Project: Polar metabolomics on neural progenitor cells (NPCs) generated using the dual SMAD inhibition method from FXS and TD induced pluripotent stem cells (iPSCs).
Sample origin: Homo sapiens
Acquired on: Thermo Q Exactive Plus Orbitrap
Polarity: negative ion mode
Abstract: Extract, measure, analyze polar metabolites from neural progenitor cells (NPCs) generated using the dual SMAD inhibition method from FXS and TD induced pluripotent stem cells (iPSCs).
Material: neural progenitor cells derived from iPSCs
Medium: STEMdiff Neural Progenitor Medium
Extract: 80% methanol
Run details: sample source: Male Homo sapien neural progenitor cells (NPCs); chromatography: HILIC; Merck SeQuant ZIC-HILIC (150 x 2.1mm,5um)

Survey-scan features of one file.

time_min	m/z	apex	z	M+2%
10.22	92.024	2.2e6	-	-
10.22	118.040	1.9e6	-	-
10.22	130.040	1.8e6	1	-
10.22	107.024	1.7e6	-	-
10.27	401.061	1.0e7	1	3
10.27	303.083	4.1e7	1	2
10.27	285.073	1.2e7	1	2
10.29	489.077	1.8e6	1	5
10.31	78.958	4.0e6	-	-
10.34	91.029	3.2e6	-	-
10.34	136.050	2.1e6	-	-
10.41	135.029	2.8e6	1	-
10.43	106.040	1.7e7	-	-
10.43	91.029	3.2e6	-	-
10.46	289.068	2.5e6	1	2
10.51	168.980	7.1e6	1	5
10.51	195.007	2.3e6	-	-
10.53	106.040	1.8e7	-	-
10.61	236.023	2.2e6	1	5
10.65	254.991	2.0e6	1	2
10.72	91.029	3.0e6	-	-
10.77	611.145	1.7e7	1	10
10.79	305.069	2.3e6	-	-
10.82	247.057	4.4e6	1	2
10.82	229.046	1.5e6	1	2
10.89	96.959	2.4e7	-	-
10.91	194.927	4.9e6	-	-
10.94	482.962	6.3e6	1	3
10.96	106.040	2.2e7	-	-
10.98	91.029	3.4e6	-	-
11.01	372.971	1.6e6	1	-
11.03	191.019	8.6e7	1	1
11.03	129.018	3.6e6	1	-
11.03	294.994	2.1e6	-	-
11.06	111.007	8.0e6	1	-
11.06	173.008	6.3e6	1	-
11.13	106.040	2.1e7	-	-
11.13	338.989	1.4e7	-	-
11.18	121.028	1.8e6	-	-
11.32	91.029	3.4e6	-	-
11.44	106.040	3.1e7	1	-
11.44	107.035	1.3e7	-	-
11.44	145.051	5.8e6	-	-
11.44	91.029	4.7e6	-	-
11.44	122.035	4.1e6	-	-
11.44	131.035	3.7e6	-	-
11.44	136.050	3.6e6	1	-
11.44	134.035	3.2e6	1	-
11.44	120.055	2.6e6	1	-
11.44	118.040	2.5e6	-	-
11.44	105.045	2.5e6	1	71
11.44	130.040	2.4e6	1	-
11.44	133.051	2.3e6	-	-
11.44	171.067	2.2e6	-	-
11.44	121.040	2.0e6	1	-
11.44	93.008	1.8e6	-	-
11.44	78.958	1.7e6	-	-
11.44	90.008	1.5e6	-	-
11.51	106.040	1.7e7	-	-
11.56	422.088	1.6e6	1	4
11.61	89.023	4.3e6	-	-
11.70	106.040	2.3e7	-	-
11.73	136.051	2.7e6	-	-
11.78	78.958	1.5e6	-	-
11.85	106.040	2.1e7	-	-
12.26	106.040	2.0e7	-	-
12.33	172.957	1.8e6	-	-
12.37	153.066	2.4e6	1	-
12.40	106.040	2.0e7	-	-
12.40	91.029	3.3e6	-	-
12.54	89.023	3.2e6	-	-
12.59	110.023	2.5e6	1	-
12.59	216.051	2.0e6	1	-
12.59	320.062	8.8e7	1	-
12.59	302.052	3.6e7	1	2
12.59	240.051	7.0e6	1	-
12.61	159.527	2.2e6	2	-
12.61	93.033	2.1e6	-	-
12.62	663.116	2.4e6	1	6
12.64	89.023	4.0e6	-	-
12.64	342.044	2.7e6	1	-
12.64	136.050	1.9e6	-	-
12.64	322.067	1.9e6	1	-
12.78	96.968	2.0e6	-	-
12.85	172.957	1.9e6	-	-
12.99	172.957	3.0e6	-	-
12.99	91.029	2.3e6	-	-
13.14	131.081	1.7e6	1	-
13.16	106.040	2.1e7	-	-
13.16	173.104	1.0e7	1	-
13.16	122.035	3.3e6	-	-
13.37	106.040	2.0e7	-	-
13.37	91.029	3.6e6	-	-
13.37	136.050	2.7e6	-	-
13.37	120.056	2.1e6	-	-
13.37	96.968	1.7e6	-	-
13.64	96.968	1.7e6	-	-
13.71	91.029	3.3e6	-	-
13.71	136.050	2.5e6	-	-
13.78	89.023	3.4e6	-	-
13.97	106.040	1.6e7	-	-
14.12	106.040	2.4e7	-	-
14.14	122.035	4.0e6	-	-
14.14	105.045	2.4e6	1	-
14.17	91.029	4.5e6	-	-
14.17	92.024	2.8e6	-	-
14.21	122.035	4.1e6	-	-
14.33	89.023	3.1e6	1	-
14.43	106.040	2.6e7	-	-
14.79	106.040	3.3e7	-	-
14.79	107.035	1.6e7	-	-
14.79	122.035	5.4e6	-	-
14.79	91.029	5.3e6	-	-
14.79	134.035	3.9e6	-	-
14.79	105.045	3.0e6	1	-
14.79	118.040	2.8e6	-	-
14.79	110.035	2.2e6	-	-
14.79	160.051	1.7e6	-	-
14.79	94.003	1.6e6	-	-
14.93	106.040	2.1e7	-	-
14.98	122.035	4.1e6	-	-
15.34	106.040	2.9e7	-	-
15.34	122.035	4.9e6	-	-
15.34	82.028	3.8e6	1	-
15.34	134.035	3.7e6	-	-
15.34	125.034	2.1e6	-	-
15.34	82.040	2.0e6	-	-
15.34	94.003	1.5e6	-	-
15.56	94.003	1.8e6	-	-
15.73	106.040	2.3e7	-	-
15.82	106.040	2.4e7	-	-
15.94	107.035	1.5e7	-	-
15.94	122.035	5.8e6	1	-
15.94	131.035	4.2e6	1	-
15.94	105.045	2.8e6	1	66
15.94	118.040	2.8e6	1	-
15.94	133.051	2.6e6	-	-
15.94	157.051	2.6e6	1	-
15.94	130.040	2.5e6	1	12
15.94	93.008	2.2e6	-	-
15.94	90.008	1.7e6	-	-
15.94	119.024	1.7e6	-	-
15.94	173.046	1.6e6	-	-
15.94	202.073	1.5e6	1	-
15.94	146.035	1.5e6	-	-
15.99	171.067	2.3e6	-	-
16.18	106.040	3.1e7	-	-
16.18	109.039	1.3e7	1	-
16.18	132.056	8.2e6	-	-
16.18	145.051	7.4e6	1	-
16.18	91.029	6.2e6	1	4
16.18	148.051	5.4e6	1	-
16.18	136.050	5.2e6	1	-
16.18	92.024	4.6e6	1	-
16.18	134.035	4.5e6	1	3
16.18	163.062	4.0e6	1	-
16.18	107.024	3.5e6	1	-
16.18	121.051	3.0e6	-	-
16.18	108.019	2.9e6	-	-
16.18	120.056	2.8e6	1	-
16.18	175.062	2.7e6	-	-
16.18	124.050	2.7e6	-	-
16.18	110.035	2.5e6	-	-
16.18	150.066	2.5e6	-	-
16.18	159.067	2.4e6	-	-
16.18	149.046	2.2e6	-	-
16.18	123.055	2.0e6	-	-
16.18	99.019	2.0e6	-	-
16.18	162.066	2.0e6	-	-
16.18	137.035	2.0e6	-	-
16.18	147.067	1.9e6	-	-
16.18	189.077	1.9e6	1	-
16.18	111.019	1.9e6	-	-
16.18	161.046	1.9e6	-	-
16.18	97.039	1.8e6	-	-
16.18	164.046	1.8e6	-	-
16.18	186.078	1.7e6	-	-
16.18	187.062	1.7e6	1	-
16.18	152.045	1.6e6	-	-
16.18	177.077	1.5e6	-	-
16.18	138.066	1.5e6	-	-
16.21	83.024	1.2e7	1	-
16.21	82.028	4.1e6	1	8
16.21	95.024	2.9e6	-	-
16.21	125.034	2.7e6	-	-
16.21	82.040	2.2e6	-	-
16.21	94.003	1.9e6	-	-
